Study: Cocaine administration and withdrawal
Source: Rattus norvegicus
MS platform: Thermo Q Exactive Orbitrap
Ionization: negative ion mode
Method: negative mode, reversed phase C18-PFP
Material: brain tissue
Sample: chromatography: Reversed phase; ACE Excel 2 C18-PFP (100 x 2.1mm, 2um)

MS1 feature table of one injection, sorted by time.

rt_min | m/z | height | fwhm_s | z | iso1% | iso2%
0.68 | 250.2 | 2.2e4 | 4 | - | - | -
0.68 | 232.1 | 2.1e4 | 2 | - | - | -
0.68 | 485.7 | 2.0e4 | 4 | - | - | -
0.68 | 951.7 | 2.0e4 | 3 | - | - | -
0.68 | 414.9 | 2.0e4 | 5 | - | - | -
0.68 | 581.2 | 2.0e4 | 2 | - | - | -
0.68 | 625.9 | 1.9e4 | 1 | - | - | -
0.68 | 175.0 | 1.9e4 | 2 | - | - | -
0.68 | 147.1 | 1.8e4 | 2 | - | - | -
0.68 | 460.9 | 1.8e4 | 4 | - | - | -
0.68 | 863.9 | 1.7e4 | 2 | - | - | -
0.68 | 681.2 | 1.6e4 | 3 | - | - | -
0.68 | 932.8 | 1.6e4 | 2 | - | - | -
0.68 | 338.0 | 1.4e4 | 5 | - | - | -
0.68 | 431.2 | 1.2e4 | 2 | - | - | -
0.68 | 222.1 | 4.2e4 | 4 | - | - | -
0.68 | 354.1 | 3.7e4 | 2 | - | - | -
0.68 | 340.1 | 3.5e4 | 2 | - | - | -
0.68 | 264.0 | 3.1e4 | 3 | - | - | -
0.68 | 398.0 | 3.0e4 | 3 | - | - | -
0.68 | 151.1 | 2.8e4 | 2 | - | - | -
0.68 | 897.7 | 2.6e4 | 3 | - | - | -
0.68 | 274.1 | 2.4e4 | 4 | - | - | -
0.68 | 369.9 | 2.3e4 | 3 | - | - | -
0.68 | 314.2 | 2.3e4 | 1 | - | - | -
0.68 | 153.0 | 2.2e4 | 5 | - | - | -
0.68 | 604.1 | 2.2e4 | 6 | - | - | -
0.68 | 327.1 | 2.1e4 | 4 | - | - | -
0.68 | 597.0 | 2.1e4 | 2 | - | - | -
0.68 | 602.8 | 2.0e4 | 4 | - | - | -
0.68 | 257.1 | 1.9e4 | 1 | - | - | -
0.68 | 356.3 | 1.6e4 | 4 | - | - | -
0.68 | 121.1 | 1.5e4 | 1 | - | - | -
0.68 | 796.9 | 1.4e4 | 2 | - | - | -
0.69 | 395.0 | 3.7e4 | 4 | - | - | -
0.69 | 368.9 | 3.0e4 | 3 | - | - | -
0.69 | 416.9 | 2.9e4 | 4 | - | - | -
0.69 | 768.9 | 2.9e4 | 2 | - | - | -
0.69 | 568.7 | 2.7e4 | 1 | - | - | -
0.69 | 590.9 | 1.6e4 | 2 | - | - | -
0.69 | 712.0 | 1.1e4 | 2 | - | - | -
0.69 | 205.0 | 4.1e4 | 2 | - | - | -
0.69 | 552.8 | 3.3e4 | 1 | - | - | -
0.69 | 563.1 | 3.1e4 | 2 | - | - | -
0.69 | 736.7 | 2.7e4 | 2 | - | - | -
0.69 | 578.8 | 1.9e4 | 5 | - | - | -
0.69 | 542.9 | 1.7e4 | 5 | - | - | -
0.69 | 905.6 | 1.6e4 | 2 | - | - | -
0.70 | 708.7 | 4.4e4 | 2 | 1 | 40 | -
0.70 | 546.9 | 4.4e4 | 2 | - | - | -
0.70 | 888.9 | 4.1e4 | 3 | - | - | -
0.70 | 698.7 | 3.6e4 | 6 | - | - | -
0.70 | 720.9 | 2.6e4 | 7 | - | - | -
0.70 | 363.0 | 2.4e4 | 7 | - | - | -
0.70 | 883.7 | 2.2e4 | 1 | - | - | -
0.70 | 872.9 | 1.8e4 | 5 | - | - | -
0.70 | 273.0 | 1.6e4 | 2 | - | - | -
0.70 | 256.1 | 1.1e4 | 1 | - | - | -
0.70 | 703.0 | 7.8e3 | 2 | - | - | -
0.71 | 709.4 | 1.8e4 | 2 | - | - | -
0.71 | 904.4 | 1.3e4 | 2 | - | - | -
0.71 | 921.7 | 1.1e4 | 2 | - | - | -
0.71 | 877.2 | 1.1e4 | 2 | - | - | -
0.71 | 531.0 | 2.7e4 | 3 | - | - | -
0.71 | 247.0 | 2.5e4 | 2 | - | - | -
0.71 | 523.2 | 1.3e4 | 2 | - | - | -
0.71 | 686.1 | 8.5e3 | 2 | 1 | 43 | -
0.71 | 700.8 | 7.1e3 | 2 | - | - | -
0.71 | 878.8 | 6.7e3 | 1 | - | - | -
0.71 | 599.0 | 5.2e3 | 2 | - | - | -
0.72 | 221.1 | 3.1e4 | 4 | - | - | -
0.72 | 438.0 | 8.4e3 | 2 | - | - | -
0.72 | 706.0 | 8.0e3 | 6 | 1 | 57 | -
0.72 | 96.0 | 5.9e3 | 3 | - | - | -
0.72 | 292.1 | 5.7e3 | 2 | - | - | -
0.72 | 530.3 | 5.5e3 | 5 | - | - | -
0.72 | 110.1 | 5.3e3 | 2 | - | - | -
0.73 | 283.2 | 1.6e4 | 3 | - | - | -
0.73 | 697.2 | 8.9e3 | 3 | - | - | -
0.73 | 838.4 | 8.8e3 | 2 | - | - | -
0.73 | 192.0 | 8.5e3 | 2 | - | - | -
0.73 | 456.0 | 7.3e3 | 3 | - | - | -
0.73 | 780.1 | 6.7e3 | 3 | - | - | -
0.73 | 529.4 | 6.1e3 | 3 | - | - | -
0.73 | 696.4 | 5.5e3 | 4 | - | - | -
0.73 | 561.8 | 4.3e4 | 3 | - | - | -
0.73 | 220.0 | 3.8e4 | 3 | - | - | -
0.73 | 845.0 | 1.6e4 | 3 | - | - | -
0.73 | 142.0 | 1.2e4 | 2 | - | - | -
0.74 | 100.1 | 2.3e4 | 3 | - | - | -
0.74 | 394.1 | 2.2e4 | 2 | - | - | -
0.74 | 440.3 | 9.5e3 | 5 | - | - | -
0.74 | 367.2 | 8.4e3 | 3 | 1 | 29 | -
0.74 | 415.4 | 5.5e3 | 2 | - | - | -
0.74 | 606.0 | 5.3e3 | 6 | - | - | -
0.75 | 441.0 | 4.1e4 | 2 | 1 | 23 | -
0.75 | 380.1 | 9.8e3 | 2 | - | - | -
0.75 | 188.1 | 9.0e3 | 3 | - | - | -
0.75 | 219.3 | 8.0e3 | 5 | - | - | -
0.75 | 446.0 | 8.0e3 | 3 | 1 | 18 | -
0.76 | 485.0 | 1.4e4 | 6 | - | - | -
0.76 | 499.0 | 7.2e3 | 3 | 1 | 40 | -
0.76 | 225.1 | 3.5e4 | 3 | 1 | 19 | 10
0.76 | 233.1 | 1.6e4 | 3 | 1 | 11 | 21
0.76 | 474.0 | 1.4e4 | 4 | 1 | 38 | 19
0.76 | 242.2 | 8.6e3 | 3 | - | - | -
0.76 | 230.2 | 6.3e3 | 3 | - | - | -
0.77 | 316.1 | 2.6e4 | 4 | 1 | 26 | -
0.77 | 144.1 | 1.2e4 | 3 | - | - | -
0.77 | 420.0 | 7.8e3 | 2 | - | - | -
0.77 | 649.1 | 7.7e3 | 3 | - | - | -
0.77 | 259.1 | 6.2e3 | 3 | - | - | -
0.77 | 478.9 | 6.1e3 | 2 | - | - | -
0.78 | 408.0 | 3.5e4 | 2 | 1 | 18 | -
0.78 | 278.2 | 2.0e4 | 3 | 1 | 22 | -
0.78 | 531.9 | 1.3e4 | 2 | - | - | -
0.78 | 648.0 | 7.9e3 | 2 | - | - | -
0.78 | 275.1 | 6.8e3 | 4 | - | - | -
0.78 | 527.9 | 6.5e3 | 1 | - | - | -
0.78 | 196.1 | 6.5e3 | 3 | - | - | -
0.78 | 448.2 | 5.7e3 | 3 | - | - | -
0.78 | 274.2 | 5.3e3 | 3 | - | - | -
0.79 | 299.1 | 1.2e4 | 3 | - | - | -
0.79 | 351.1 | 1.0e4 | 2 | - | - | -
0.79 | 545.2 | 7.0e3 | 3 | 1 | 47 | 22
0.79 | 267.1 | 6.9e3 | 2 | - | - | -
0.79 | 517.9 | 6.6e3 | 3 | - | - | -
0.79 | 333.2 | 5.2e3 | 3 | - | - | -
0.79 | 756.7 | 2.3e4 | 2 | 1 | 19 | -
0.79 | 239.2 | 1.1e4 | 4 | - | - | -
0.79 | 216.1 | 9.4e3 | 4 | - | - | -
0.79 | 435.0 | 7.5e3 | 2 | - | - | -
0.79 | 794.9 | 6.6e3 | 2 | 1 | 40 | -
0.79 | 262.1 | 6.2e3 | 3 | - | - | -
0.80 | 335.2 | 3.0e4 | 2 | - | - | -
0.80 | 425.1 | 2.9e4 | 2 | - | - | -
0.80 | 601.2 | 1.9e4 | 4 | 1 | 29 | -
0.80 | 658.1 | 1.7e4 | 6 | 1 | 38 | -
0.80 | 691.2 | 8.5e3 | 3 | - | - | -
0.80 | 525.2 | 8.0e3 | 3 | - | - | -
0.80 | 486.1 | 5.8e3 | 4 | - | - | -
0.81 | 383.2 | 3.4e4 | 2 | 1 | 16 | -
0.81 | 548.9 | 2.5e4 | 2 | 1 | 32 | 15
0.81 | 839.2 | 1.8e4 | 2 | 1 | 35 | -
0.81 | 845.0 | 1.2e4 | 2 | - | - | -
0.81 | 760.1 | 1.2e4 | 2 | 1 | 37 | -
0.81 | 443.0 | 1.1e4 | 2 | - | - | -
0.81 | 564.8 | 1.0e4 | 3 | - | - | -
0.81 | 181.1 | 6.1e3 | 4 | - | - | -
0.82 | 892.9 | 2.3e4 | 2 | - | - | -
0.82 | 886.0 | 2.0e4 | 2 | 1 | 37 | 16
0.82 | 382.0 | 1.9e4 | 2 | - | - | -
0.82 | 321.1 | 6.6e3 | 3 | 1 | 24 | -
0.82 | 288.2 | 6.2e3 | 2 | - | - | -
0.82 | 85.1 | 5.9e3 | 3 | - | - | -
0.82 | 201.2 | 5.5e3 | 5 | - | - | -
0.82 | 238.1 | 7.0e3 | 3 | - | - | -
0.82 | 294.2 | 6.7e3 | 2 | 1 | 31 | -
0.83 | 196.2 | 1.3e4 | 2 | - | - | -
0.83 | 266.1 | 1.2e4 | 2 | - | - | -
0.83 | 127.0 | 9.9e3 | 2 | - | - | -
0.83 | 646.9 | 9.3e3 | 3 | - | - | -
0.83 | 325.2 | 7.2e3 | 4 | 1 | 25 | -
0.83 | 292.2 | 6.4e3 | 2 | - | - | -
0.84 | 197.0 | 4.1e4 | 2 | 1 | 8 | -
0.84 | 222.1 | 3.1e4 | 2 | 1 | 12 | -
0.84 | 215.1 | 1.7e4 | 2 | - | - | -
0.84 | 206.1 | 1.4e4 | 2 | 1 | 20 | -
0.84 | 236.1 | 1.4e4 | 2 | - | - | -
0.84 | 544.1 | 5.8e3 | 3 | - | - | -
0.84 | 125.0 | 5.7e3 | 3 | - | - | -
0.84 | 168.2 | 5.5e3 | 2 | - | - | -
0.85 | 647.1 | 7.4e3 | 3 | - | - | -
0.85 | 359.1 | 2.2e4 | 2 | 1 | 24 | -
0.85 | 763.2 | 1.7e4 | 8 | 1 | 34 | 13
0.85 | 839.1 | 1.4e4 | 6 | 1 | 36 | 11
0.85 | 276.0 | 9.5e3 | 2 | 1 | 15 | -
0.85 | 845.1 | 7.4e3 | 2 | - | - | -
0.85 | 820.1 | 6.4e3 | 3 | - | - | -
0.85 | 711.1 | 5.6e3 | 4 | 1 | 65 | -
0.86 | 605.0 | 2.0e4 | 3 | 1 | 25 | -
0.86 | 587.1 | 9.4e3 | 2 | - | - | -
0.86 | 545.2 | 8.4e3 | 2 | - | - | -
0.86 | 332.0 | 7.2e3 | 2 | - | - | -
0.86 | 687.1 | 5.9e3 | 3 | - | - | -
0.87 | 208.1 | 5.4e3 | 3 | - | - | -
0.88 | 387.0 | 3.1e4 | 2 | 1 | 21 | -
0.88 | 262.1 | 2.0e4 | 2 | - | - | -
0.88 | 455.9 | 1.9e4 | 2 | 1 | 14 | -
0.88 | 414.0 | 9.8e3 | 2 | - | - | -
0.88 | 245.2 | 8.7e3 | 2 | - | - | -
0.88 | 237.1 | 6.4e3 | 4 | - | - | -
0.88 | 108.0 | 5.7e3 | 2 | - | - | -
0.89 | 172.1 | 1.3e4 | 3 | - | - | -
0.89 | 228.1 | 7.5e3 | 2 | - | - | -
0.89 | 288.2 | 6.4e3 | 2 | - | - | -
0.90 | 318.1 | 1.1e4 | 2 | 1 | 19 | -
0.90 | 831.1 | 8.3e3 | 2 | - | - | -
0.90 | 260.0 | 7.1e3 | 2 | - | - | -
0.90 | 354.0 | 5.6e3 | 2 | - | - | -
